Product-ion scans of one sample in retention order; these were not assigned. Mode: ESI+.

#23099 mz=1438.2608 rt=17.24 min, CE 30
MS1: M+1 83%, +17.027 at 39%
705.765:100%
184.076:98%
338.391:89%
1376.613:88%

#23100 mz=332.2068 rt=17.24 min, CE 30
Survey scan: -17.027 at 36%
169.086:100%
114.596:51%
143.630:50%
82.277:48%
144.396:46%
57.665:46%
183.552:45%

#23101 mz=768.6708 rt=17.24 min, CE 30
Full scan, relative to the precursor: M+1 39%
164.009:100%
725.529:74%
251.140:55%
98.874:53%
676.753:50%
299.978:50%
144.009:48%
747.887:47%

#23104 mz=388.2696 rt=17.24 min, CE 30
88.112:100%
76.259:27%
59.060:25%
65.706:24%
102.562:23%
88.791:23%
300.480:22%
63.231:21%

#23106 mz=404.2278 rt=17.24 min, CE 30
88.112:100%
126.142:38%
184.214:33%
304.065:32%
331.159:31%

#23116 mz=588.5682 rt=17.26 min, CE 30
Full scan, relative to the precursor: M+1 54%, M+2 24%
250.253:100%
588.571:16%

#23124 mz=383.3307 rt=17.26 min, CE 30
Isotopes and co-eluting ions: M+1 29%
383.330:100%
88.112:31%
63.185:16%
89.523:16%
86.923:16%
115.455:15%

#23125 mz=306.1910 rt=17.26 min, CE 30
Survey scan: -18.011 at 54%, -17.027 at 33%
89.894:100%
53.516:93%
157.115:93%
181.533:93%

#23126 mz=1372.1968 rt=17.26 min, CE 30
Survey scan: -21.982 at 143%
748.613:100%
747.612:81%
646.580:34%
261.166:27%
647.333:27%
211.866:22%

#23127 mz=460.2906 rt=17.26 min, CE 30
119.085:100%
88.112:79%
383.314:55%
159.065:55%
102.127:29%

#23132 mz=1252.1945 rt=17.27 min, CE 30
903.598:100%
253.855:80%
192.178:77%
194.972:70%

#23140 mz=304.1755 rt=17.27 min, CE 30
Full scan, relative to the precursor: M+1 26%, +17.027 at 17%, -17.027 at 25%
230.728:100%
56.600:78%
56.333:75%
148.477:74%
225.251:72%

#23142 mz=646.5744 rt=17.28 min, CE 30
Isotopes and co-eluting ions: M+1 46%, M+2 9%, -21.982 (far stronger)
646.574:100%
646.859:1%
646.289:1%
646.800:1%

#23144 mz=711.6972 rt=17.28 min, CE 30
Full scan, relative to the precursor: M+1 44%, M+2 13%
88.112:100%
113.060:8%
243.446:4%
213.508:4%
508.121:4%
83.162:4%

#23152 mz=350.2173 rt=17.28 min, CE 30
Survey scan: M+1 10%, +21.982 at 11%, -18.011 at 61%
277.329:100%
116.784:82%
121.701:79%
249.375:75%

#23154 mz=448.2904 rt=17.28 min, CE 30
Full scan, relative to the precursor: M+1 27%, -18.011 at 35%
88.112:100%
99.044:20%
59.061:14%
56.586:12%

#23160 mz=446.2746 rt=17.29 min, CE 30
88.112:100%
102.128:52%
278.320:31%
88.038:27%

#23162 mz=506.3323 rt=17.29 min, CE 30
88.112:100%
59.060:37%
358.066:35%
99.932:33%
269.768:28%

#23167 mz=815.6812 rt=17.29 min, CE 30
184.073:100%
250.253:87%
251.257:36%
617.602:29%
238.254:21%
268.264:14%
635.624:12%
336.954:9%
526.207:9%
217.920:7%
89.034:7%

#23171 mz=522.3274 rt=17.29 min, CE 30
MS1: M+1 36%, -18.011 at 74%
88.112:100%
64.743:40%
309.006:39%
66.681:37%
167.720:36%
68.891:36%
111.417:35%
90.597:34%

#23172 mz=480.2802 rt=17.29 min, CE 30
88.112:100%
169.882:29%
159.877:26%
81.042:26%

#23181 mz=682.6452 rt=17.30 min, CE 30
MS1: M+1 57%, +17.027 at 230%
281.200:100%
518.485:90%
180.013:83%

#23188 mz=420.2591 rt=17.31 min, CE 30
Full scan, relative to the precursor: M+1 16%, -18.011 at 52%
88.112:100%
143.244:78%
238.529:69%
216.432:69%
177.792:64%

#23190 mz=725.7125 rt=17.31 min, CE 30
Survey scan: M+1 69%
102.128:100%
438.680:57%
339.553:54%

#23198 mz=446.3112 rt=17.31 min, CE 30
88.112:100%
102.127:25%
388.322:22%
69.738:22%

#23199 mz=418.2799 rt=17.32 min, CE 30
88.112:100%
102.128:62%
74.096:51%
280.053:42%

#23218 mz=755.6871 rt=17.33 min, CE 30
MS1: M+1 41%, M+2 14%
664.495:100%
103.862:98%
358.180:94%
147.007:83%
99.073:83%

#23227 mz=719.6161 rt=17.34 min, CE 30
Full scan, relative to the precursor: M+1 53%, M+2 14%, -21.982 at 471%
719.615:100%
79.958:5%
659.593:4%
80.069:1%
520.892:1%

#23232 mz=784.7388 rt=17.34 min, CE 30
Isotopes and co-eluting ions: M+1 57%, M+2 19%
88.112:100%
184.073:10%

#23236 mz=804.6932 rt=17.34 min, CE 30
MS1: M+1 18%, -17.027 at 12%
184.073:100%
185.077:18%
186.078:12%

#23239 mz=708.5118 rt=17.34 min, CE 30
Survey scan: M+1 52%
495.266:100%
551.328:81%
607.388:69%
663.453:25%
439.201:13%
434.140:10%
271.842:9%
585.962:8%

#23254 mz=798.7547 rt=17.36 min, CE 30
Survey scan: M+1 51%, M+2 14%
250.253:100%
251.256:92%
618.610:31%
252.260:24%
238.253:18%
102.127:18%
239.256:15%
620.626:11%
617.610:9%
268.263:9%
269.267:7%
619.620:7%
606.610:6%
616.609:5%
636.622:4%
635.619:4%
384.385:4%
240.259:4%

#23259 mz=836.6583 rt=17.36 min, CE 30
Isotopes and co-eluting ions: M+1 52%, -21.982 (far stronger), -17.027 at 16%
836.657:100%
92.963:6%
184.073:3%
185.076:1%
470.310:1%
93.074:1%
186.079:1%
818.666:1%

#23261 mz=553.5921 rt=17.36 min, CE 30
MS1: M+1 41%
59.060:100%
116.148:53%
78.802:50%

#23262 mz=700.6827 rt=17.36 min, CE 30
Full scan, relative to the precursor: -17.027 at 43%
113.060:100%
134.885:30%
75.014:30%
82.066:29%
83.049:28%
94.987:28%
74.980:27%

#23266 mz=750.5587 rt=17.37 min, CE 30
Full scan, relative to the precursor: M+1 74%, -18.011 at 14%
88.112:100%
633.798:5%
614.885:4%
653.640:4%
615.010:4%
272.993:4%

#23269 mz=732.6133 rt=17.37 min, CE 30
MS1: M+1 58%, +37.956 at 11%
591.570:100%
133.086:35%
327.286:32%
425.838:30%
314.068:27%
161.836:25%

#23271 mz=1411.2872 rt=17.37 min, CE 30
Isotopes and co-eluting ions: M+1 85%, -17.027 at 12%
173.081:100%
1077.610:57%
173.825:57%
189.045:52%

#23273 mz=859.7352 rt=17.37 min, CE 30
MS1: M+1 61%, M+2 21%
250.253:100%
616.603:50%
238.253:22%
634.609:18%
268.264:10%
796.670:7%
184.074:7%
604.602:6%
250.284:6%
618.613:6%
121.101:6%
251.256:5%
366.369:5%

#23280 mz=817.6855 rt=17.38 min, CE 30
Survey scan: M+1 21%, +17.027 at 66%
184.073:100%
251.257:54%
250.253:45%
252.260:18%
619.616:12%
239.257:11%
618.611:10%
238.255:9%
499.380:6%
268.264:6%
95.085:5%
617.610:4%
269.266:4%
799.663:4%
621.636:4%
86.096:3%
121.101:3%
201.164:3%
581.437:3%
90.056:3%

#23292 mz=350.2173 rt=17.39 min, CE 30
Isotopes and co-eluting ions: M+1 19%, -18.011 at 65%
103.952:100%
309.214:96%
131.125:95%
313.542:95%

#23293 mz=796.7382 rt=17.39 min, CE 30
250.253:100%
616.602:20%
238.253:18%
268.263:8%
618.618:8%
251.257:6%
604.603:5%
634.613:4%

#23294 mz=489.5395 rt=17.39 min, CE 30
97.101:100%
88.112:90%
59.060:81%
83.085:68%
57.070:58%
111.117:57%
85.101:44%
123.080:42%
69.070:40%
146.896:38%

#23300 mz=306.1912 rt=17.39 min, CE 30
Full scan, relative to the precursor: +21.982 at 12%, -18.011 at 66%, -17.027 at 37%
94.753:100%
94.338:89%
226.383:81%
52.917:74%

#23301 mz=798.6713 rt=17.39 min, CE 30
250.253:100%
251.256:84%
618.608:22%
238.253:17%
252.260:16%
239.256:14%
617.605:12%
620.626:8%
269.266:7%
268.264:7%
619.620:6%
636.622:5%
616.597:5%
606.615:4%
102.128:4%
605.610:3%

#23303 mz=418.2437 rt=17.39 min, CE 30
88.112:100%
84.919:60%
108.978:59%
82.999:55%
117.150:55%
172.194:52%

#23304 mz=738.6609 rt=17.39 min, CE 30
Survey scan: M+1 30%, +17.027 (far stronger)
240.024:100%
131.239:93%
405.862:88%

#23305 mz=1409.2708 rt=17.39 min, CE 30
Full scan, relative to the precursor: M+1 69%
185.135:100%
180.333:95%
306.526:94%
1147.773:93%
1119.784:91%

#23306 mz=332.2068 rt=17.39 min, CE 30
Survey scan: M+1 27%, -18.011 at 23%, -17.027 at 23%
88.112:100%
264.412:72%
71.234:69%
63.197:67%
100.916:66%
62.563:64%
51.024:61%

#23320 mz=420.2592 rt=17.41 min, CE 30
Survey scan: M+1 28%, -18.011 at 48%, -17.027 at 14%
184.288:100%
251.704:95%
90.641:93%
67.324:90%
63.034:86%

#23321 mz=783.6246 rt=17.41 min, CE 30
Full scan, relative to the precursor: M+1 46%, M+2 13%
184.074:100%
88.112:89%
221.050:35%
96.029:34%
260.210:32%
92.897:30%

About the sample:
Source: Caenorhabditis elegans
Mass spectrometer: Thermo Orbitrap ID-X Tribrid
Study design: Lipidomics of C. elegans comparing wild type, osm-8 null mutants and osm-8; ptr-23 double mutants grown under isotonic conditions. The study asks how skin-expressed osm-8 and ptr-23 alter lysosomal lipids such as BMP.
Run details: medium: NGM plates with OP50, 51 mM NaCl; time: day 1 adult; genotype: wild type; method: positive mode lipidomics, C18; material: whole worms (day 1 adults)
Dataset: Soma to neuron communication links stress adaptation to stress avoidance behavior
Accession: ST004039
